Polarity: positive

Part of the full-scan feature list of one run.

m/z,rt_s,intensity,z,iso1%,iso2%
424.162,170,1.2e4,2,42,-
809.361,170,8.8e3,1,58,-
552.280,170,7.6e3,-,-,-
498.945,170,1.5e4,3,80,-
552.681,170,9.5e3,-,-,-
459.279,170,9.4e3,-,-,-
629.638,170,8.4e3,3,81,-
747.915,170,6.7e3,2,94,-
552.885,170,5.0e3,-,-,-
506.234,171,2.1e4,2,53,-
601.986,171,8.4e3,3,91,-
459.679,171,6.8e3,2,51,-
880.401,171,6.6e3,1,45,-
596.317,171,5.0e3,-,-,-
350.475,171,9.2e3,-,-,-
451.990,171,8.3e3,-,-,-
451.743,171,8.1e3,2,54,-
376.559,171,7.1e3,3,50,-
441.273,171,5.3e3,2,49,-
564.333,171,5.3e3,2,70,-
374.151,172,1.8e4,3,55,-
430.562,172,1.3e4,3,66,-
560.721,172,9.0e3,2,56,-
434.193,172,7.6e3,-,-,-
433.946,172,7.3e3,-,-,-
400.186,172,6.1e3,-,-,-
625.660,172,2.5e4,3,112,-
645.333,172,1.7e4,2,65,-
554.265,172,1.1e4,3,90,-
500.196,172,1.0e4,2,51,-
526.309,172,9.8e3,2,60,-
430.891,172,9.4e3,-,-,-
629.847,172,8.1e3,2,83,-
481.224,172,7.8e3,2,45,-
961.428,172,7.5e3,-,-,-
333.802,172,6.9e3,-,-,-
847.900,172,5.3e3,2,97,-
424.890,172,4.9e3,-,-,-
454.238,172,1.9e4,3,80,-
398.696,172,1.9e4,-,-,-
470.250,172,1.3e4,-,-,-
322.754,172,1.1e4,-,-,-
501.607,172,9.7e3,3,77,-
886.516,172,7.8e3,1,50,-
541.903,172,7.7e3,-,-,-
478.989,172,7.6e3,2,63,-
388.950,172,7.4e3,-,-,-
388.700,172,6.7e3,-,-,-
479.242,172,6.7e3,-,-,-
594.806,172,6.2e3,2,88,-
638.323,172,5.9e3,-,-,-
399.451,172,5.7e3,-,-,-
525.597,172,5.0e3,-,-,-
804.367,173,3.6e4,2,76,-
796.382,173,2.3e4,2,80,-
322.352,173,2.2e4,-,-,-
549.232,173,2.1e4,3,92,-
531.257,173,2.0e4,3,85,-
322.555,173,2.0e4,-,-,-
539.778,173,1.8e4,2,58,-
412.177,173,1.7e4,2,42,-
823.341,173,1.6e4,2,77,-
403.442,173,1.6e4,-,-,-
442.557,173,1.5e4,3,79,-
531.795,173,1.4e4,2,53,-
663.336,173,1.4e4,2,64,-
398.943,173,1.3e4,2,53,-
412.428,173,1.3e4,-,-,-
815.352,173,1.1e4,2,102,-
394.453,173,1.0e4,-,-,-
521.040,173,8.1e3,-,-,-
886.530,173,8.0e3,-,-,-
543.905,173,8.0e3,3,113,-
368.664,173,7.8e3,2,51,-
360.856,173,7.7e3,-,-,-
487.559,173,7.1e3,3,82,-
680.854,173,6.4e3,2,82,-
408.182,173,6.3e3,2,82,-
328.157,173,6.2e3,3,51,-
120.079,173,5.9e3,-,-,-
406.933,173,5.7e3,-,-,-
826.849,173,5.4e3,-,-,-
550.766,173,5.1e3,2,57,-
807.375,173,5.1e3,-,-,-
360.187,173,3.0e4,-,-,-
698.372,173,1.4e4,1,35,18
452.280,173,7.6e3,-,-,-
472.755,173,6.5e3,-,-,-
473.255,173,6.4e3,-,-,-
944.500,173,5.5e3,-,-,-
408.431,173,5.2e3,-,-,-
558.751,173,5.2e3,-,-,-
562.625,173,2.2e4,3,89,-
577.553,173,7.6e3,-,-,-
577.298,173,4.8e3,2,108,-
407.456,174,1.5e4,2,51,-
585.329,174,1.3e4,2,66,-
462.741,174,8.6e3,-,-,-
542.942,174,7.9e3,3,114,-
231.904,174,5.2e3,-,-,-
407.711,174,1.5e4,-,-,-
160.984,174,8.4e3,-,-,-
239.966,174,6.5e3,-,-,-
553.328,174,4.8e3,2,52,-
525.286,175,3.4e4,-,-,-
255.942,175,9.8e3,-,-,-
503.306,175,5.9e3,-,-,-
750.870,175,6.9e3,-,-,-
591.791,175,4.8e3,-,-,-
394.859,175,6.3e3,-,-,-
490.570,175,5.3e3,3,81,-
477.919,176,4.2e4,3,71,-
304.478,176,4.2e4,3,45,-
406.678,176,1.9e4,-,-,-
407.142,176,1.6e4,2,45,-
478.584,176,1.4e4,-,-,-
475.184,176,1.4e4,-,-,-
471.010,176,1.3e4,2,52,-
716.374,176,1.2e4,2,85,-
775.327,176,1.2e4,-,-,-
572.815,176,1.2e4,2,59,-
448.725,176,9.2e3,-,-,-
467.198,176,7.3e3,2,49,-
428.235,176,6.0e3,-,-,-
428.729,176,5.9e3,-,-,-
331.651,176,5.4e3,2,46,-
911.416,176,5.2e3,-,-,-
317.127,176,4.9e3,3,43,-
564.821,176,3.6e4,-,-,-
532.619,176,1.9e4,3,83,-
471.259,176,1.7e4,-,-,-
389.199,176,1.1e4,3,77,-
756.376,176,1.0e4,-,-,-
304.210,176,7.4e3,-,-,-
583.801,176,7.4e3,2,48,-
467.204,176,7.0e3,-,-,-
895.439,176,6.8e3,1,50,-
627.675,176,6.4e3,3,89,-
404.210,176,5.8e3,-,-,-
592.285,176,4.8e3,-,-,-
591.281,176,6.5e3,-,-,-
605.355,176,6.3e3,1,33,-
541.285,177,8.6e3,2,68,-
621.833,177,7.4e3,2,78,-
231.907,177,4.9e3,-,-,-
610.845,177,3.3e4,2,60,-
514.803,177,2.1e4,2,63,-
690.785,177,2.0e4,2,71,-
434.220,177,1.5e4,-,-,-
621.839,177,8.6e3,-,-,-
709.756,177,8.0e3,2,62,-
601.354,177,5.3e3,1,32,-
345.900,177,3.7e4,2,31,-
346.149,177,2.4e4,-,-,-
598.776,177,1.9e4,2,63,-
448.427,177,1.8e4,3,52,-
442.537,177,1.7e4,3,63,-
433.965,177,1.4e4,-,-,-
682.797,177,1.1e4,2,76,-
413.216,177,1.0e4,-,-,-
618.821,177,1.0e4,2,81,-
473.508,177,9.1e3,3,96,-
449.548,177,7.1e3,-,-,-
455.533,177,7.0e3,3,86,-
578.625,177,6.7e3,-,-,-
411.835,177,6.5e3,3,64,-
563.274,177,5.7e3,-,-,-
701.774,177,5.2e3,2,91,-
626.801,177,4.9e3,2,86,-
571.334,178,1.3e4,2,45,-
264.194,178,6.6e3,-,-,-
434.474,178,6.2e3,-,-,-
606.852,178,9.4e3,2,65,-
564.358,178,3.6e4,-,-,-
569.313,178,2.3e4,-,-,-
606.845,178,1.1e4,2,58,-
239.966,178,5.9e3,-,-,-
441.514,178,5.6e3,-,-,-
381.846,179,1.6e4,3,62,-
572.265,179,5.0e3,2,64,-
441.397,179,2.6e4,-,-,-
917.444,179,1.1e4,2,114,-
498.023,179,9.2e3,-,-,-
445.180,179,8.2e3,-,-,-
497.773,179,8.2e3,2,67,-
479.138,179,6.3e3,-,-,-
374.227,179,5.4e3,-,-,-
663.353,179,4.8e3,3,80,-
126.127,179,4.8e3,-,-,-
405.524,179,4.1e4,3,65,-
459.982,179,3.2e4,-,-,-
468.718,179,2.2e4,2,54,-
468.969,179,1.9e4,-,-,-
427.189,179,1.2e4,-,-,-
624.615,179,1.2e4,3,107,-
607.785,179,1.1e4,2,72,-
523.936,179,8.9e3,3,92,-
375.378,179,6.2e3,-,-,-
375.174,179,5.9e3,-,-,-
440.740,180,6.9e3,-,-,-
